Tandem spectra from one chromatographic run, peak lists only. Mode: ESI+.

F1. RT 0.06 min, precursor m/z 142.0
mass       rel. int.
---------------------
101.0      4
94.9       4
85.0       12
72.9       14
69.9       3
67.9       3
64.9       4
63.0       100
61.9       6
61.0       92
59.9       22
57.9       3
56.9       5
55.9       7

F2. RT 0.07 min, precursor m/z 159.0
mass       rel. int.
---------------------
89.9       4
73.9       3
72.9       100
71.9       21
56.9       6
55.9       12

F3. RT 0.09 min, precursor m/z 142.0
mass       rel. int.
---------------------
115.0      3
101.0      6
85.0       4
83.9       5
82.0       2
72.9       12
71.0       3
67.9       7
63.0       100
61.9       2
61.0       84
59.9       16
56.9       4
55.9       8

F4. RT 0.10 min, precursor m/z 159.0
mass       rel. int.
---------------------
79.9       3
73.9       2
72.9       100
71.9       21
61.0       2
56.9       4
55.9       14

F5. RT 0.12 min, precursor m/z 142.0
mass       rel. int.
---------------------
101.0      8
99.0       5
85.0       6
83.9       5
72.9       13
71.0       4
67.9       3
63.0       100
61.9       5
61.0       99
59.9       21
57.9       4
56.9       10
55.9       4

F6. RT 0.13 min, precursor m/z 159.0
mass       rel. int.
---------------------
89.9       2
73.9       3
72.9       100
71.9       25
56.9       4
55.9       13

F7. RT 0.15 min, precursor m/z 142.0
mass       rel. int.
---------------------
85.0       7
83.9       4
82.9       3
72.9       11
71.0       6
69.9       3
67.9       3
63.9       6
63.0       85
61.9       3
61.0       100
59.9       22
56.9       10
55.9       8

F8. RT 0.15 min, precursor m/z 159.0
mass       rel. int.
---------------------
73.9       2
72.9       100
71.9       20
56.9       6
55.9       12

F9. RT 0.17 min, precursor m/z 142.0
mass       rel. int.
---------------------
101.0      3
85.0       7
83.9       10
75.0       8
72.9       17
67.9       2
65.9       2
63.0       92
61.9       6
61.0       100
59.9       26
57.9       3
56.9       5
55.9       3

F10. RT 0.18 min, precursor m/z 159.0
mass       rel. int.
---------------------
89.9       3
73.9       3
72.9       100
71.9       21
61.0       3
56.9       5
55.9       15

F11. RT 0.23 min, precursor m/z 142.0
mass       rel. int.
---------------------
104.0      7
101.0      5
99.0       6
95.0       7
85.0       11
72.9       21
71.0       4
63.0       78
61.9       6
61.0       100
59.9       16
58.9       4
57.9       4
55.9       7

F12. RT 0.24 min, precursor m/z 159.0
mass       rel. int.
---------------------
73.9       2
72.9       100
71.9       21
61.0       3
56.9       6
55.9       15

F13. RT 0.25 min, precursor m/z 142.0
mass       rel. int.
---------------------
104.0      10
101.0      3
85.0       11
83.9       5
80.9       2
72.9       18
67.9       5
63.9       2
63.0       100
61.9       6
61.0       73
59.9       20
56.9       16
55.9       8

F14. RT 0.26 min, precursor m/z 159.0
mass       rel. int.
---------------------
89.9       3
72.9       100
71.9       22
56.9       6
55.9       12

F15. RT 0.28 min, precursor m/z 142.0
mass       rel. int.
---------------------
101.0      8
85.0       15
72.9       22
71.9       5
71.6       8
71.0       4
67.9       7
63.0       100
61.9       8
61.0       98
59.9       39
57.9       8
56.9       7
55.9       11

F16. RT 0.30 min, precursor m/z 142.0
mass       rel. int.
---------------------
102.0      4
101.0      4
85.0       11
83.9       5
72.9       26
71.0       4
68.9       7
67.9       4
63.0       100
61.0       72
59.9       27
56.9       9
55.9       4
53.9       3

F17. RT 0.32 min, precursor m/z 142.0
mass       rel. int.
---------------------
85.0       13
84.1       4
83.9       6
80.0       4
72.9       21
66.0       6
63.3       10
63.0       100
61.9       5
61.0       95
59.9       24
57.9       5
56.9       9
55.9       9

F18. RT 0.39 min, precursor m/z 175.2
mass       rel. int.
---------------------
106.1      2
91.1       2
89.9       4
74.9       3
73.9       3
72.9       62
71.9       18
71.1       4
70.9       4
70.1       100
68.0       6
55.9       3

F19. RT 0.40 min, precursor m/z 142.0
mass       rel. int.
---------------------
85.0       12
83.9       5
72.9       25
71.9       4
69.9       7
67.9       5
64.3       8
63.0       100
61.9       5
61.0       79
59.9       14
57.9       17
56.9       13
55.9       7

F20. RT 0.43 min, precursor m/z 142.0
mass       rel. int.
---------------------
115.1      5
101.0      7
85.0       14
72.9       24
71.0       4
69.9       4
63.0       100
61.9       6
61.0       96
59.9       29
58.9       4
57.9       9
56.9       7
55.9       7

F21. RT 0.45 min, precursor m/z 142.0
mass       rel. int.
---------------------
117.2      5
117.1      4
94.1       4
85.0       10
83.9       8
72.9       29
70.9       4
67.9       8
63.0       100
61.9       8
61.0       80
59.9       25
56.9       16
55.9       9

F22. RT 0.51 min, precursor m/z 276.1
mass       rel. int.
---------------------
201.0      87
173.1      24
133.9      15
132.9      16
129.0      19
127.9      16
126.9      50
116.0      17
114.9      26
113.9      100
95.0       15
77.0       37
72.9       60
55.9       56

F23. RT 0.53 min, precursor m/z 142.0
mass       rel. int.
---------------------
101.0      10
99.0       6
85.0       20
72.9       54
70.9       9
69.9       9
63.9       26
63.0       100
61.9       10
61.0       94
59.9       61
57.9       8
56.9       9
55.9       30

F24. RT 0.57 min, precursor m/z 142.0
mass       rel. int.
---------------------
110.0      4
101.0      15
84.9       21
84.0       4
72.9       43
71.0       5
67.9       4
63.0       100
61.9       7
61.0       84
59.9       46
57.9       9
56.9       8
55.9       12

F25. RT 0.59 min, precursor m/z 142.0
mass       rel. int.
---------------------
101.0      6
99.0       4
96.0       5
85.0       21
83.9       4
78.0       13
72.9       32
63.0       98
61.9       6
61.0       100
59.9       32
58.9       4
56.9       9
55.9       15

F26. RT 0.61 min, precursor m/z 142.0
mass       rel. int.
---------------------
112.0      3
101.0      7
85.0       11
77.0       4
74.9       6
72.9       27
69.9       4
63.0       77
61.9       13
61.0       100
59.9       35
57.9       8
56.9       11
55.9       11

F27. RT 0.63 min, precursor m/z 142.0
mass       rel. int.
---------------------
115.1      5
102.0      6
101.0      8
85.0       11
84.1       4
72.9       19
63.0       100
61.9       9
61.1       5
61.0       84
59.9       36
57.9       5
56.9       9
55.9       10

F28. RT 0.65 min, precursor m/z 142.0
mass       rel. int.
---------------------
115.1      3
101.0      6
85.0       13
72.9       24
70.9       4
67.9       2
63.0       92
61.9       19
61.0       100
59.9       31
58.9       2
57.9       3
56.9       9
55.9       8

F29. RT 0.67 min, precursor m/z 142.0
mass       rel. int.
---------------------
115.1      6
99.0       6
85.0       11
72.9       25
71.0       4
69.9       4
67.9       4
63.0       97
61.9       6
61.0       100
59.9       38
57.9       4
56.9       15
55.9       11

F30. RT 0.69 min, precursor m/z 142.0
mass       rel. int.
---------------------
128.1      5
101.0      5
97.7       7
88.6       5
85.0       12
72.9       28
69.9       7
67.9       5
63.0       80
61.9       8
61.0       100
59.9       37
56.9       9
55.9       12

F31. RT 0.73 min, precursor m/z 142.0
mass       rel. int.
---------------------
115.0      9
103.0      6
101.0      7
85.0       21
83.9       6
81.0       15
72.9       25
71.0       5
67.9       6
63.0       76
61.0       100
59.9       28
56.9       9
55.9       15

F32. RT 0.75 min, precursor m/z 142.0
mass       rel. int.
---------------------
139.1      6
100.9      6
85.0       17
83.9       6
72.9       23
70.9       5
63.9       7
63.0       100
61.9       7
61.0       92
59.9       24
57.9       10
56.9       13
55.9       9

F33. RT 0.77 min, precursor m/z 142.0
mass       rel. int.
---------------------
115.0      6
104.0      5
85.0       19
83.9       6
72.9       24
71.0       6
67.9       5
63.0       75
61.9       12
61.0       100
59.9       29
57.9       9
56.9       14
55.9       15

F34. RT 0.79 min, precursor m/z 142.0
mass       rel. int.
---------------------
101.0      5
88.9       4
86.0       8
85.0       24
83.9       11
72.9       20
69.9       5
67.9       9
63.0       100
61.9       6
61.0       87
59.9       23
56.9       6
55.9       11

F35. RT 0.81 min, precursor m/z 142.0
mass       rel. int.
---------------------
85.9       3
85.0       14
83.9       4
72.9       25
69.9       5
68.9       3
67.9       7
63.0       100
61.9       4
61.0       77
59.9       28
57.9       4
56.9       8
55.9       7

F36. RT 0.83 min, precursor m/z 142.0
mass       rel. int.
---------------------
134.9      8
100.9      7
85.0       24
83.9       5
72.9       22
69.9       4
67.9       5
63.0       86
61.9       6
61.0       100
59.9       36
57.9       12
56.9       28
55.9       12

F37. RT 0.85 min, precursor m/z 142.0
mass       rel. int.
---------------------
101.0      6
85.0       23
83.9       9
74.5       11
72.9       27
71.0       6
68.9       9
63.0       100
61.9       19
61.0       97
59.9       58
57.9       7
56.9       14
55.9       11

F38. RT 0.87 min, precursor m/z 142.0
mass       rel. int.
---------------------
101.0      5
85.0       27
83.9       7
77.0       3
72.9       18
69.9       3
67.9       4
63.0       100
61.9       12
61.0       90
59.9       26
57.9       7
56.9       15
55.9       16

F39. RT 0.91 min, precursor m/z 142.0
mass       rel. int.
---------------------
101.0      5
85.0       24
83.9       5
82.9       7
72.9       28
70.9       7
69.9       5
63.0       94
61.9       6
61.0       100
59.9       35
57.9       7
56.9       13
55.9       9

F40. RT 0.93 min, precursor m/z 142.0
mass       rel. int.
---------------------
101.0      11
99.0       5
85.0       28
83.9       4
72.9       22
69.9       5
67.9       6
63.0       85
61.9       7
61.0       100
59.9       39
57.9       5
56.9       9
55.9       12

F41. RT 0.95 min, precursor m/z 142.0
mass       rel. int.
---------------------
104.0      4
101.0      4
85.0       19
83.9       7
72.9       32
69.9       4
63.8       10
63.0       100
61.9       8
61.0       91
59.9       27
57.9       4
56.9       9
55.9       9

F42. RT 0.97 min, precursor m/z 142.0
mass       rel. int.
---------------------
85.0       17
83.9       4
72.9       26
71.0       3
69.9       4
68.9       5
67.9       7
63.0       100
61.9       9
61.0       79
59.9       22
57.9       4
56.9       15
55.9       10

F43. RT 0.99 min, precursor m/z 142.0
mass       rel. int.
---------------------
99.0       8
85.0       26
83.9       6
82.9       5
72.9       38
69.9       4
67.9       6
63.0       90
61.9       10
61.0       100
59.9       31
57.9       7
56.9       13
55.9       6

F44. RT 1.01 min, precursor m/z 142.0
mass       rel. int.
---------------------
101.0      6
85.9       4
85.0       15
83.9       8
77.0       4
72.9       22
67.9       5
63.0       100
61.9       8
61.0       80
59.9       38
57.9       10
56.9       12
55.9       11

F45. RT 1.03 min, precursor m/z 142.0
mass       rel. int.
---------------------
102.9      10
101.0      8
100.0      4
85.0       33
83.9       6
72.9       22
70.9       5
67.9       11
63.0       100
61.9       6
61.0       97
59.9       18
56.9       21
55.9       9

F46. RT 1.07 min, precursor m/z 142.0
mass       rel. int.
---------------------
101.0      4
85.0       25
83.9       4
82.9       3
81.9       2
72.9       21
71.9       3
63.0       100
61.9       6
61.0       96
59.9       33
57.9       3
56.9       10
55.9       15

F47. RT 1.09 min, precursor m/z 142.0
mass       rel. int.
---------------------
101.0      8
99.0       5
85.0       26
83.9       5
80.9       5
72.9       31
67.9       4
63.0       99
61.9       9
61.0       100
59.9       29
57.9       9
56.9       14
55.9       12

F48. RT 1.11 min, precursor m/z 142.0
mass       rel. int.
---------------------
86.9       4
85.0       20
83.9       5
81.9       4
72.9       15
66.4       5
65.0       4
63.0       61
61.9       7
61.0       100
59.9       24
57.9       7
56.9       11
55.9       10

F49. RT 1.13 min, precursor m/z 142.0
mass       rel. int.
---------------------
101.0      7
99.0       7
85.0       35
83.9       5
82.9       4
78.8       5
72.9       32
67.9       7
63.0       100
61.0       86
59.9       27
57.9       4
56.9       10
55.9       12

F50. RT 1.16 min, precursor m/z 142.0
mass       rel. int.
---------------------
100.9      4
99.0       2
89.0       6
85.0       12
83.9       3
72.9       14
67.9       3
63.0       82
61.9       5
61.0       100
59.9       29
57.9       3
56.9       14
55.9       12

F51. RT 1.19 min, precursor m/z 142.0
mass       rel. int.
---------------------
100.0      3
85.0       13
83.9       4
72.9       18
63.0       91
61.9       4
61.0       100
59.9       25
57.9       5
56.9       15
55.9       9

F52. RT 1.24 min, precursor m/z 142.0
mass       rel. int.
---------------------
115.1      6
101.0      6
85.0       23
83.9       4
72.9       25
67.9       5
63.0       100
61.9       7
61.7       7
61.0       85
59.9       27
57.9       4
56.9       14
55.9       5

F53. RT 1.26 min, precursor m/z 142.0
mass       rel. int.
---------------------
115.1      6
85.0       20
83.9       5
82.9       7
72.9       23
67.9       6
64.2       5
63.0       100
61.9       9
61.0       88
59.9       31
57.9       7
56.9       14
55.9       21

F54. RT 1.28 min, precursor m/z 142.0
mass       rel. int.
---------------------
115.1      5
85.0       21
83.9       5
82.9       4
80.9       14
72.9       24
69.9       4
63.0       100
61.9       8
61.0       96
59.9       45
57.9       12
56.9       10
55.9       10

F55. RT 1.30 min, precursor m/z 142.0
mass       rel. int.
---------------------
85.0       24
82.9       7
81.9       5
75.0       4
72.9       22
67.9       4
66.9       8
63.0       99
61.9       9
61.0       100
59.9       37
57.9       5
56.9       11
55.9       8

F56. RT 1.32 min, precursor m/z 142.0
mass       rel. int.
---------------------
128.9      13
101.0      5
85.0       21
83.9       9
82.9       7
72.9       20
67.9       5
63.0       97
61.9       13
61.0       100
59.9       38
57.9       7
56.9       16
55.9       10

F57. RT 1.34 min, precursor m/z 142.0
mass       rel. int.
---------------------
101.0      7
99.9       4
85.0       20
83.9       6
72.9       28
69.9       7
67.9       5
63.0       94
61.9       9
61.0       100
59.9       28
57.9       7
56.9       5
55.9       7

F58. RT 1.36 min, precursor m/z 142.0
mass       rel. int.
---------------------
101.0      5
97.9       4
89.5       4
85.0       16
83.9       7
72.9       19
69.9       5
63.0       92
61.9       5
61.0       100
59.9       25
57.9       9
56.9       8
55.9       8

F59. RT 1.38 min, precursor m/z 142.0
mass       rel. int.
---------------------
101.0      17
99.0       5
85.0       21
83.9       9
82.9       6
72.9       26
67.9       6
63.0       96
61.9       12
61.0       100
59.9       44
57.9       8
56.9       19
55.9       17

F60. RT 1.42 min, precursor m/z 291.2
mass       rel. int.
---------------------
145.0      6
99.0       15
85.0       4
84.0       100
73.0       22
65.0       2

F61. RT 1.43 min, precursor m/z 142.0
mass       rel. int.
---------------------
115.1      2
101.0      2
85.0       13
83.9       10
72.9       13
67.9       3
63.0       70
61.9       6
61.0       100
59.9       24
57.9       8
56.9       10
55.9       17

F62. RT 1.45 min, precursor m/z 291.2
mass       rel. int.
---------------------
145.0      7
120.1      3
99.0       15
85.0       4
84.0       100
73.0       19

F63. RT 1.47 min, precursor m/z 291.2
mass       rel. int.
---------------------
145.0      7
130.0      2
120.1      17
103.1      7
99.0       14
91.1       2
85.0       3
84.0       100
73.0       20

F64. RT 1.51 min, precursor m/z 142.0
mass       rel. int.
---------------------
115.1      6
85.0       8
83.9       6
77.0       9
72.9       13
72.1       3
63.0       84
61.9       8
61.0       100
59.9       31
57.9       4
56.9       14
55.9       18
50.0       3

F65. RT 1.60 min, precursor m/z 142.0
mass       rel. int.
---------------------
115.1      3
104.0      3
101.0      6
85.0       16
83.9       4
82.9       5
80.9       4
72.9       20
63.0       100
61.9       7
61.0       86
59.9       42
56.9       7
55.9       8

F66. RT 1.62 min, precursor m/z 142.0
mass       rel. int.
---------------------
101.0      5
85.0       12
83.9       4
72.9       18
69.9       4
68.9       6
67.9       5
66.9       3
63.0       100
61.9       9
61.0       67
59.9       16
56.9       6
55.9       5

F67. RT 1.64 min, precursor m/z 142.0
mass       rel. int.
---------------------
104.0      3
101.0      8
85.0       18
83.9       4
72.9       21
67.9       7
63.0       95
61.9       5
61.0       100
59.9       43
58.9       4
57.9       7
56.9       8
55.9       10

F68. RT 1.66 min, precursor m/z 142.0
mass       rel. int.
---------------------
99.0       7
87.7       7
85.0       26
83.9       5
72.9       26
69.9       5
67.9       6
63.0       100
61.9       9
61.0       81
59.9       27
57.9       10
56.9       6
55.9       8

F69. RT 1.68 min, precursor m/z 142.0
mass       rel. int.
---------------------
101.0      11
99.0       4
85.0       32
83.9       5
82.9       7
72.9       20
69.9       4
63.0       100
61.9       5
61.0       80
59.9       37
57.9       7
56.9       20
55.9       9

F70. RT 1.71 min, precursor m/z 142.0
mass       rel. int.
---------------------
101.0      7
85.0       22
83.9       5
72.9       16
71.9       7
67.9       6
63.0       100
61.9       9
61.0       70
59.9       34
59.0       5
57.9       5
56.9       8
55.9       15

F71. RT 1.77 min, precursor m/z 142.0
mass       rel. int.
---------------------
101.0      5
91.0       4
85.0       35
83.9       6
82.9       4
72.9       17
69.9       4
67.9       5
63.0       100
61.9       6
61.0       74
59.9       23
56.9       11
55.9       9

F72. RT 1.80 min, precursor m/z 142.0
mass       rel. int.
---------------------
115.0      4
101.0      5
85.0       19
83.9       5
72.9       22
71.9       5
66.7       3
63.0       100
61.9       12
61.0       78
59.9       40
57.9       6
56.9       6
55.9       9

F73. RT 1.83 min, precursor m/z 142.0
mass       rel. int.
---------------------
115.1      4
101.0      4
85.0       21
80.9       6
72.9       18
69.9       3
67.9       4
63.9       4
63.0       76
61.9       6
61.0       100
59.9       37
56.9       8
55.9       8

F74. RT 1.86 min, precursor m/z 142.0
mass       rel. int.
---------------------
101.0      5
99.0       4
85.0       18
83.9       4
80.9       9
72.9       21
71.9       4
63.0       100
61.9       6
61.0       89
59.9       30
57.9       13
56.9       8
55.9       12

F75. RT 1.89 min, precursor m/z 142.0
mass       rel. int.
---------------------
115.1      4
104.0      5
99.0       4
85.0       20
83.9       6
72.9       25
67.9       4
63.0       94
61.9       6
61.0       100
59.9       29
57.9       9
56.9       13
55.9       6

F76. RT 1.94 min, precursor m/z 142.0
mass       rel. int.
---------------------
101.0      9
85.0       29
83.9       5
82.9       5
72.9       16
71.9       5
67.9       17
63.0       100
61.9       8
61.0       94
59.9       47
57.9       5
56.9       10
55.9       10

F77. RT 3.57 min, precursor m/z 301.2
mass       rel. int.
---------------------
233.2      15
172.9      13
171.9      15
153.1      24
139.9      13
136.9      27
128.9      16
123.0      13
118.0      14
111.0      13
106.1      24
91.1       100
85.0       25
72.9       14

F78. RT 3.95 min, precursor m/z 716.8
mass       rel. int.
---------------------
577.5      6
576.5      33
575.5      100
306.3      7
263.2      7
239.2      8
123.1      8
109.1      15
97.1       6
95.1       24
85.1       5
83.1       7
81.1       21
67.1       7

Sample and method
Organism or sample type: Allium sativum
Instrument: Xevo G2-S QTof
Preparation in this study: Fresh cloves crushed in absolute ethanol (3:10 g/mL), soaked 3 days, dried and resuspended in methanol at 1 mg/mL; UPLC fluoro-phenyl column, positive ESI, Xevo G2-XS QTof, DDA.
Latitude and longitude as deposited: 32.88 N, 117.23 W
Extract: ethanol (100%)
Material: garlic cloves
Setting: Zamboanga City, imported garlic
Data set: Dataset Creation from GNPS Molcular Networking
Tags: Phillipine Garlic, Allium sativum
